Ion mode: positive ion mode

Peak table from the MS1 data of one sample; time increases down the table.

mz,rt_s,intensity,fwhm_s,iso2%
100.296,756,6.1e0,8,-
100.957,757,2.5e1,26,-
223.063,757,2.0e1,7,-
528.414,757,1.2e1,5,-
125.967,757,1.1e1,12,-
130.968,758,6.1e0,9,-
186.976,759,4.2e1,6,-
279.159,759,3.5e1,5,-
381.083,759,3.1e1,10,-
276.049,759,2.5e1,12,-
241.881,759,2.2e1,20,-
484.381,759,1.2e1,12,-
108.905,759,1.2e1,14,-
182.959,760,3.9e1,23,-
187.923,760,2.5e1,12,-
181.925,760,1.8e1,7,-
213.885,760,6.3e0,11,-
245.879,761,3.3e1,13,-
101.068,761,2.7e1,22,-
128.030,762,1.4e1,5,-
250.862,763,1.8e1,13,-
291.884,763,1.6e1,13,-
153.959,763,1.0e1,11,-
118.960,764,8.1e0,15,-
158.963,765,2.3e1,8,-
113.014,765,1.8e1,6,-
106.908,765,1.2e1,22,-
101.071,766,3.2e1,36,-
103.963,766,1.4e1,12,-
126.967,766,8.1e0,8,-
108.960,766,8.1e0,22,-
286.902,766,7.5e0,7,-
149.934,767,2.0e1,14,-
153.124,767,1.7e1,14,-
248.856,767,7.1e0,9,-
135.972,768,1.9e1,27,-
140.950,768,1.8e1,10,-
153.129,768,1.4e1,12,-
155.968,769,6.1e0,14,-
142.992,770,3.2e1,16,-
149.025,770,2.0e1,10,-
100.441,770,1.6e1,15,-
313.908,770,1.5e1,16,-
109.970,770,8.4e0,19,-
252.857,771,1.8e1,11,-
124.962,771,1.3e1,26,-
114.954,772,1.6e1,13,-
128.955,772,1.3e1,6,-
146.958,772,9.1e0,7,-
112.516,773,1.1e1,22,-
102.954,773,6.1e0,7,-
133.975,774,4.2e1,23,-
291.891,774,1.6e1,18,-
133.929,774,1.3e1,13,-
189.928,774,9.1e0,6,-
100.279,774,6.1e0,9,-
156.986,775,1.7e1,8,-
108.515,776,1.6e1,30,-
380.318,776,1.0e1,9,-
125.964,776,9.4e0,9,-
185.921,777,1.4e1,15,-
468.381,778,9.1e0,6,-
181.921,779,1.5e1,15,-
149.021,779,1.3e1,4,-
254.860,779,8.1e0,6,-
100.959,780,2.9e1,26,-
179.069,780,1.0e1,14,-
766.524,780,9.1e0,10,-
121.956,780,7.1e0,10,-
137.965,782,2.1e1,17,-
103.960,782,1.6e1,31,-
252.860,783,2.0e1,16,-
156.990,784,1.2e1,13,-
108.908,784,7.1e0,14,-
101.071,785,3.3e1,18,-
158.962,785,2.3e1,24,-
102.506,785,1.9e1,35,-
100.247,785,1.4e1,11,-
126.962,785,8.1e0,10,-
634.450,786,1.9e1,9,-
154.969,786,1.8e1,14,-
678.478,786,1.3e1,5,-
185.986,786,9.7e0,8,-
100.770,786,7.9e0,5,-
149.937,787,3.0e1,8,-
137.963,787,2.3e1,45,-
125.970,787,1.4e1,11,-
133.929,787,8.1e0,11,-
284.907,788,1.6e1,14,-
291.888,789,2.3e1,15,-
284.914,789,1.5e1,10,-
116.961,790,1.8e1,7,-
114.959,790,1.7e1,16,-
119.960,790,1.4e1,6,-
109.967,790,8.1e0,10,-
101.173,790,5.1e0,5,-
102.006,791,9.2e0,19,-
747.541,791,5.1e0,9,-
161.969,792,1.1e1,22,-
102.967,792,8.1e0,20,-
546.391,793,1.4e1,12,-
440.358,793,1.2e1,11,-
528.410,793,1.1e1,13,-
111.518,794,2.5e1,7,-
153.959,794,1.0e1,38,-
189.927,794,9.1e0,22,-
258.896,794,7.1e0,10,-
114.016,794,5.9e0,10,-
158.959,795,2.8e1,8,-
187.926,795,2.2e1,26,-
297.079,795,2.2e1,36,-
502.374,795,1.0e1,10,-
186.978,796,3.3e1,19,-
184.929,796,1.4e1,10,-
100.156,796,9.9e0,11,-
139.989,797,3.8e1,10,-
746.565,797,1.3e1,11,-
392.282,797,7.1e0,9,-
119.963,798,9.1e0,5,-
111.519,799,3.3e1,19,-
149.933,799,2.9e1,33,-
100.957,799,2.4e1,17,-
181.923,799,1.1e1,7,-
170.101,799,9.1e0,8,-
274.903,799,9.1e0,8,-
118.960,799,5.1e0,8,-
252.857,800,1.8e1,7,-
149.025,800,1.2e1,30,-
174.953,800,7.1e0,9,-
291.884,801,2.1e1,11,-
746.556,801,1.5e1,6,-
156.994,801,1.2e1,5,-
183.967,801,1.1e1,7,-
100.384,802,9.7e0,9,-
283.262,803,1.7e1,13,-
487.306,803,1.4e1,4,-
100.137,804,5.0e0,4,-
100.082,805,1.2e1,5,-
176.950,805,9.4e0,13,-
614.472,806,1.5e1,12,-
103.965,806,1.2e1,13,-
715.203,806,1.0e1,5,-
187.984,806,7.9e0,15,-
313.900,807,2.0e1,22,-
297.084,807,1.8e1,13,-
188.978,807,7.1e0,9,-
141.957,808,4.2e1,11,-
140.950,808,1.5e1,13,-
158.963,809,2.0e1,9,-
391.287,809,2.0e1,10,-
128.031,809,1.3e1,32,-
282.280,810,2.7e1,12,-
108.515,810,2.1e1,26,-
181.922,810,1.0e1,12,-
172.986,810,8.1e0,8,-
137.966,811,2.0e1,13,-
185.925,811,1.6e1,16,-
102.007,811,1.0e1,16,-
125.970,811,7.1e0,7,-
256.894,811,5.9e0,10,-
186.979,812,4.0e1,29,-
112.518,812,1.7e1,13,-
183.961,812,1.4e1,6,-
244.888,812,1.1e1,11,-
484.375,812,9.1e0,11,-
284.909,813,2.1e1,7,-
146.984,813,7.1e0,9,-
482.827,813,6.1e0,6,-
291.885,814,1.6e1,9,-
100.423,815,8.6e0,9,-
247.870,815,5.1e0,8,-
116.971,816,9.1e0,16,-
747.544,817,1.1e1,12,-
100.962,818,1.9e1,6,-
102.090,818,1.4e1,24,-
688.527,818,9.3e0,9,-
402.800,818,8.1e0,8,-
174.954,819,1.1e1,8,-
482.818,819,9.1e0,9,-
834.616,820,2.2e1,8,-
685.511,820,1.3e1,8,-
715.202,820,8.1e0,8,-
142.992,821,2.5e1,24,-
703.534,821,1.4e1,8,-
184.928,821,7.3e0,5,-
133.932,822,1.1e1,10,-
108.907,822,1.0e1,11,-
179.069,822,9.1e0,23,-
641.487,822,8.1e0,7,-
188.972,822,8.1e0,8,-
297.077,823,1.8e1,8,-
659.514,823,1.6e1,12,-
600.472,823,1.3e1,8,-
154.969,823,8.1e0,6,-
186.930,823,7.1e0,9,-
101.279,823,6.1e0,11,-
245.878,824,3.1e1,9,-
111.519,824,2.5e1,10,-
141.987,824,2.2e1,18,-
297.085,824,1.9e1,13,-
250.864,824,1.8e1,18,-
149.024,825,1.8e1,13,-
389.809,825,7.8e0,8,-
556.435,826,1.6e1,8,-
187.926,827,1.7e1,11,-
527.430,827,1.4e1,10,-
340.363,827,1.0e1,7,-
598.468,827,9.9e0,6,-
223.060,827,6.1e0,8,-
512.414,828,1.5e1,9,-
119.959,828,1.3e1,38,-
468.379,828,1.3e1,9,-
118.962,828,1.3e1,16,-
686.517,828,1.0e1,5,-
174.955,828,7.7e0,5,-
790.575,829,3.5e1,12,-
245.881,829,3.0e1,5,-
284.916,829,1.4e1,8,-
293.887,830,1.2e1,11,-
114.957,830,1.2e1,13,-
171.146,830,7.1e0,6,-
183.964,832,2.3e1,6,-
685.519,832,1.9e1,7,-
452.391,832,1.4e1,15,-
729.534,832,1.2e1,4,-
751.486,832,8.1e0,9,-
103.961,833,1.1e1,6,-
177.055,833,5.1e0,10,-
186.981,834,3.5e1,6,-
338.343,834,1.0e1,15,-
394.354,835,1.3e1,10,-
496.411,835,1.2e1,9,-
393.802,835,6.1e0,9,-
112.517,836,2.0e1,4,-
642.499,836,1.6e1,11,-
364.326,836,6.7e0,10,-
716.548,837,2.3e1,9,-
144.975,837,1.7e1,7,-
341.880,837,8.3e0,11,-
241.884,838,2.4e1,18,-
187.923,838,1.3e1,7,-
102.094,838,8.1e0,6,-
102.965,838,6.1e0,9,-
102.128,839,9.1e0,6,-
147.939,840,3.9e1,9,-
133.975,840,3.8e1,29,-
703.547,840,2.7e1,23,-
149.933,840,2.4e1,12,-
108.906,840,1.3e1,13,-
125.971,840,7.2e0,10,-
172.982,841,1.4e1,10,-
159.970,841,5.1e0,10,-
156.989,842,1.6e1,18,-
245.880,843,3.2e1,9,-
100.956,843,2.3e1,7,-
135.972,843,2.1e1,16,-
291.889,843,1.4e1,13,-
100.270,843,6.1e0,9,-
553.433,844,1.7e1,10,-
158.961,844,1.7e1,15,-
584.469,844,1.6e1,10,-
774.569,845,9.1e0,7,-
448.123,846,1.7e1,6,-
528.418,846,1.6e1,9,-
554.445,846,1.5e1,10,-
147.933,847,3.5e1,27,-
438.374,847,2.2e1,12,-
483.408,847,1.8e1,7,-
508.185,848,3.0e1,8,-
223.063,848,2.8e1,6,-
485.106,848,2.1e1,6,-
729.522,848,1.0e1,11,-
716.556,849,2.6e1,12,-
108.515,849,1.3e1,8,-
394.355,849,1.3e1,6,-
185.921,849,1.0e1,44,-
421.348,850,1.3e1,6,-
409.361,850,5.1e0,8,-
142.992,851,2.1e1,13,-
661.232,852,1.6e1,10,-
183.957,852,1.4e1,5,-
313.902,852,1.3e1,22,-
707.481,852,1.1e1,7,-
252.858,852,1.1e1,10,-
128.028,852,1.0e1,8,-
927.235,852,1.0e1,11,-
109.513,852,8.1e0,6,-
186.983,853,2.8e1,23,-
663.457,853,1.1e1,9,-
396.330,853,8.1e0,12,-
102.128,853,7.5e0,14,-
659.514,854,3.9e1,13,-
147.937,854,2.5e1,13,-
408.373,854,2.1e1,12,-
100.961,854,2.0e1,10,-
391.278,854,1.7e1,10,-
174.964,854,1.0e1,9,-
223.989,855,2.4e1,16,-
377.324,855,1.6e1,5,-
628.491,855,1.4e1,7,-
790.570,855,1.3e1,14,-
133.930,855,9.1e0,12,-
102.009,855,6.1e0,10,-
187.920,856,1.2e1,5,-
378.342,856,8.1e0,5,-
170.098,856,7.1e0,9,-
100.440,856,6.1e0,6,-
297.080,857,1.9e1,15,-
597.456,857,1.7e1,24,-
421.347,857,9.1e0,7,-
584.471,858,1.9e1,15,-
540.436,858,1.7e1,8,-
466.401,858,1.7e1,16,-
128.954,858,8.1e0,11,-
141.955,859,3.0e1,8,-
142.994,859,1.9e1,6,-
114.966,859,1.5e1,5,-
252.855,859,1.0e1,11,-
615.478,860,2.2e1,17,-
512.408,860,7.1e0,12,-
509.398,861,1.7e1,14,-
114.959,861,1.4e1,5,-
527.429,862,2.9e1,14,-
452.385,862,2.1e1,13,-
153.127,862,1.6e1,18,-
102.507,862,1.4e1,16,-
142.991,863,2.6e1,6,-
100.957,863,2.5e1,27,-
496.412,863,2.4e1,17,-
111.519,863,2.2e1,15,-
172.988,863,9.1e0,12,-
109.512,863,8.1e0,8,-
186.977,864,2.7e1,11,-
112.516,865,1.5e1,22,-
108.905,865,1.4e1,18,-
100.152,865,7.9e0,9,-
399.323,865,7.1e0,9,-
438.380,866,3.0e1,9,-
391.284,866,2.1e1,7,-
408.363,866,2.0e1,39,-
284.910,866,1.8e1,30,-
187.927,866,1.7e1,6,-
364.336,866,1.4e1,12,-
149.933,867,3.5e1,48,-
338.343,867,1.2e1,7,-
328.281,867,6.1e0,9,-
452.394,868,2.2e1,20,-
394.347,868,1.8e1,5,-
703.530,868,1.8e1,11,-
528.409,868,1.1e1,10,-
179.069,868,9.1e0,9,-
702.542,869,3.4e1,11,-
293.885,869,1.0e1,4,-
641.469,869,9.1e0,11,-
128.031,870,1.4e1,33,-
181.925,870,8.1e0,21,-
244.882,871,1.8e1,5,-
102.093,871,1.3e1,12,-
333.302,871,1.0e1,10,-
443.326,871,1.0e1,7,-
171.147,871,9.2e0,11,-
180.963,871,8.1e0,8,-
170.094,871,7.1e0,8,-
141.959,872,2.3e1,10,-
392.285,872,1.8e1,9,-
482.832,872,8.5e0,6,-
281.048,873,2.3e1,11,-
468.385,873,1.1e1,7,-
472.435,873,6.1e0,9,-
716.547,874,1.1e1,15,-
133.976,875,2.2e1,7,-
571.459,875,2.1e1,16,-
142.986,875,1.8e1,5,-
137.963,875,1.3e1,32,-
672.528,876,1.9e1,9,-
187.924,876,1.3e1,33,-
584.473,876,1.0e1,6,-
110.017,876,4.1e0,11,-
245.882,877,3.4e1,28,-
241.888,877,1.5e1,5,-
112.962,877,8.1e0,6,-
391.793,877,7.1e0,9,-
659.515,878,1.6e1,14,-
100.961,878,1.5e1,7,-
527.437,878,1.4e1,17,-
466.405,878,1.0e1,8,-
614.489,879,3.0e1,7,-
428.381,879,2.2e1,17,-
659.502,879,1.3e1,7,-
135.926,879,8.1e0,16,-
482.403,880,3.6e1,15,-
496.422,880,1.5e1,17,-
598.452,880,8.6e0,12,-
315.250,880,7.1e0,7,-
236.171,880,7.1e0,6,-
267.271,881,8.1e0,6,-
139.989,883,3.3e1,8,-
135.969,883,1.6e1,10,-
171.152,883,1.0e1,13,-
102.504,883,8.1e0,8,-
